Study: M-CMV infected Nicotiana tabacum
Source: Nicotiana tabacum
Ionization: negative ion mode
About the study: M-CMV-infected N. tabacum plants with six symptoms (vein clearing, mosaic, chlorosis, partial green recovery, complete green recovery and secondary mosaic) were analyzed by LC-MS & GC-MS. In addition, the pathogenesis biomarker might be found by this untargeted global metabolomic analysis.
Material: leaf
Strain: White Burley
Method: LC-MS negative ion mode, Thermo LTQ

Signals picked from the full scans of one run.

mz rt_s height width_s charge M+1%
285.6 332 8.5e4 2 - -
284.5 332 1.4e4 2 - -
381.5 332 1.2e4 2 1 30
750.5 332 7.9e3 7 - -
738.6 332 7.1e3 5 1 53
882.8 332 5.7e3 12 - -
725.7 333 5.3e3 7 - -
675.3 333 8.7e4 2 1 35
511.0 333 3.2e4 2 - -
396.5 333 1.4e4 3 - -
697.6 333 1.3e4 2 1 53
883.4 333 1.1e4 7 - -
255.3 334 1.4e6 2 1 15
473.5 334 5.0e5 2 1 34
534.8 334 5.7e4 2 1 28
301.3 334 1.5e4 2 1 24
804.7 334 1.1e4 2 1 42
709.6 334 8.5e3 6 1 47
367.5 334 8.3e3 4 1 35
353.2 334 7.6e3 10 - -
587.4 334 6.1e3 2 1 44
700.9 334 6.0e3 2 - -
601.2 334 6.0e3 2 - -
858.7 334 5.9e3 5 - -
918.7 334 5.6e3 2 - -
917.5 334 5.1e3 6 - -
885.2 334 2.9e4 19 - -
509.5 334 1.6e4 2 1 46
749.4 334 1.2e4 9 - -
870.3 334 2.3e4 15 1 61
495.5 335 7.9e3 3 1 44
423.4 335 7.6e3 2 - -
513.3 335 3.9e4 2 1 33
819.7 335 2.0e4 12 1 59
476.4 335 9.9e3 2 - -
352.5 335 7.4e3 2 - -
281.3 336 4.1e5 2 1 19
562.8 336 5.6e3 3 1 54
489.3 336 7.0e3 2 - -
884.2 337 5.7e4 14 - -
437.4 337 2.2e4 2 1 28
395.4 337 8.9e3 6 - -
872.3 337 7.9e3 13 - -
821.7 337 5.2e3 9 - -
859.5 337 1.4e4 3 - -
953.6 337 8.8e3 8 - -
406.6 337 6.0e3 9 1 38
302.6 338 5.8e4 2 1 26
677.4 338 1.6e4 2 1 46
843.8 338 8.3e3 7 1 68
839.6 338 9.1e4 4 1 53
499.5 338 3.9e4 2 - -
301.6 338 1.7e4 2 - -
299.4 338 1.3e4 2 - -
300.6 338 6.4e3 2 - -
471.5 338 5.9e3 2 1 38
513.3 339 4.2e4 7 1 34
915.4 339 1.8e4 12 1 57
476.5 339 1.3e4 2 1 35
727.5 339 5.1e3 4 - -
331.4 339 2.3e5 22 1 26
349.2 339 2.5e4 2 1 27
560.7 339 1.5e4 18 - -
348.5 339 1.0e4 3 - -
396.5 339 8.7e3 5 - -
269.4 339 4.5e4 2 1 16
353.0 339 7.8e3 5 - -
219.3 340 7.4e4 2 1 16
485.5 340 2.4e4 2 1 34
645.8 340 1.8e4 18 - -
396.9 340 1.0e4 9 - -
410.8 340 9.3e3 3 - -
380.0 340 2.9e4 4 1 20
398.0 340 2.2e4 5 - -
336.5 341 1.4e5 4 1 25
411.9 341 5.3e4 4 1 29
333.4 341 2.1e4 24 - -
357.4 341 7.5e3 10 - -
678.5 341 5.9e3 3 - -
939.6 341 3.4e4 6 1 44
399.1 341 1.0e4 5 - -
339.5 341 9.9e3 3 - -
314.7 341 9.6e3 2 - -
792.6 341 5.1e3 6 - -
499.5 342 5.9e4 2 1 28
776.3 342 1.5e4 7 - -
646.8 342 8.9e3 20 - -
924.4 342 8.7e3 4 - -
661.8 342 7.9e3 11 - -
816.7 342 7.0e3 5 1 63
580.2 342 6.7e3 2 - -
937.5 342 8.0e4 10 1 74
409.4 342 8.9e3 5 - -
820.4 342 7.1e3 8 - -
511.6 342 6.2e3 2 - -
773.3 343 5.2e5 5 1 39
922.9 343 5.9e3 4 - -
401.2 343 5.6e3 3 - -
869.8 343 1.3e4 3 - -
923.5 343 1.1e4 5 - -
